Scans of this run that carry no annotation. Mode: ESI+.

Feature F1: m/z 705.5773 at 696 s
productMz = [104.1039, 119.0473, 125.0069, 184.0674, 283.0409, 339.2909, 620.4308, 688.4715, 688.6802, 689.4504, 690.4532, 702.4781, 703.4857, 705.5771]
relInt = [16, 6, 17, 13, 6, 8, 8, 10, 5, 46, 16, 27, 29, 100]

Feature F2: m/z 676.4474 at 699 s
productMz = [124.9946, 184.0685, 334.2042, 460.2472, 515.3687, 613.3370, 615.4046, 658.4148, 659.4151, 660.4012, 661.4277, 662.4251, 674.4299, 676.4503]
relInt = [12, 7, 4, 4, 5, 4, 5, 5, 31, 6, 54, 20, 42, 100]

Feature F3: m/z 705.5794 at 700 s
productMz = [86.0900, 125.0018, 184.0842, 505.3180, 650.4216, 686.4556, 687.4492, 688.5214, 689.4670, 690.4594, 691.4695, 702.4706, 703.4749, 705.5793]
relInt = [9, 25, 24, 9, 13, 9, 9, 12, 90, 54, 8, 68, 98, 100]

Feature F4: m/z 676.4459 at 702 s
productMz = [125.0057, 285.0090, 383.1386, 461.2753, 535.4269, 580.3674, 634.4559, 659.4155, 660.4207, 661.4296, 662.4258, 663.4512, 674.4190, 676.4496]
relInt = [22, 5, 5, 4, 5, 5, 4, 22, 13, 56, 10, 11, 26, 100]

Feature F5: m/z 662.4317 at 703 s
productMz = [124.9950, 184.0689, 311.2901, 383.1406, 460.2660, 478.3267, 608.3865, 645.5410, 647.4078, 648.3976, 649.4108, 659.4106, 659.4990, 660.4340]
relInt = [57, 80, 20, 20, 27, 22, 36, 20, 35, 30, 59, 24, 25, 100]

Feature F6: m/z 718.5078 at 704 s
productMz = [98.9883, 104.1029, 124.9982, 184.0673, 577.5165, 578.5059, 630.4255, 673.4614, 700.4638, 701.4595, 702.4621, 703.4716, 716.4938, 718.5073]
relInt = [11, 11, 12, 21, 40, 24, 11, 11, 10, 29, 18, 33, 69, 100]

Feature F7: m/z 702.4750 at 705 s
productMz = [104.0973, 125.0046, 184.0641, 349.2668, 355.0713, 398.2733, 503.2747, 642.3875, 686.4630, 687.4554, 689.4677, 699.4495, 700.4569, 702.4783]
relInt = [7, 7, 9, 6, 6, 7, 5, 5, 5, 7, 16, 5, 31, 100]

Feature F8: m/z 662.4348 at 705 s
productMz = [98.9842, 121.0955, 124.9993, 305.2046, 310.2307, 327.0748, 537.3680, 583.4240, 607.3809, 645.4355, 647.4070, 649.4365, 660.4416, 662.4427]
relInt = [16, 7, 38, 10, 9, 8, 13, 8, 8, 18, 22, 16, 34, 100]

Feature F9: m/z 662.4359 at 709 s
productMz = [104.1036, 125.0034, 341.1056, 384.1493, 442.2711, 519.4021, 537.3525, 646.4247, 648.4208, 649.4686, 659.4897, 660.4146, 660.6599, 662.4347]
relInt = [5, 7, 6, 4, 5, 4, 4, 4, 9, 6, 4, 44, 5, 100]

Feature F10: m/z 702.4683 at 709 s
productMz = [104.1032, 125.0001, 184.0834, 297.0887, 371.0941, 503.3180, 683.5248, 684.5327, 687.4531, 689.4546, 699.4261, 700.4734, 700.6978, 702.4706]
relInt = [8, 11, 10, 7, 6, 11, 16, 14, 10, 30, 10, 37, 7, 100]

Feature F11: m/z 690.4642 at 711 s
productMz = [98.9771, 124.9944, 184.0767, 185.0724, 550.3338, 605.3818, 646.4406, 647.4548, 673.4375, 674.4165, 675.4435, 676.4517, 688.4930, 690.4655]
relInt = [3, 7, 5, 3, 2, 3, 3, 3, 5, 5, 16, 2, 4, 100]

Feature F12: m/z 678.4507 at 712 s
productMz = [124.9962, 383.1354, 439.1909, 495.2684, 607.3958, 659.4193, 660.3996, 661.4329, 662.4435, 663.4431, 663.6443, 664.4360, 665.4547, 676.4485]
relInt = [24, 16, 33, 18, 11, 24, 13, 100, 47, 90, 10, 33, 13, 82]

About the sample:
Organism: Homo sapiens
Instrument: micrOTOF-Q II
Data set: Study on the metabolomics and lipidomics approach of cells infected by SARS-CoV-2 virus
Keywords: mass spectrometry, metabolomics, lipidomics, SARS-CoV-2
Accession: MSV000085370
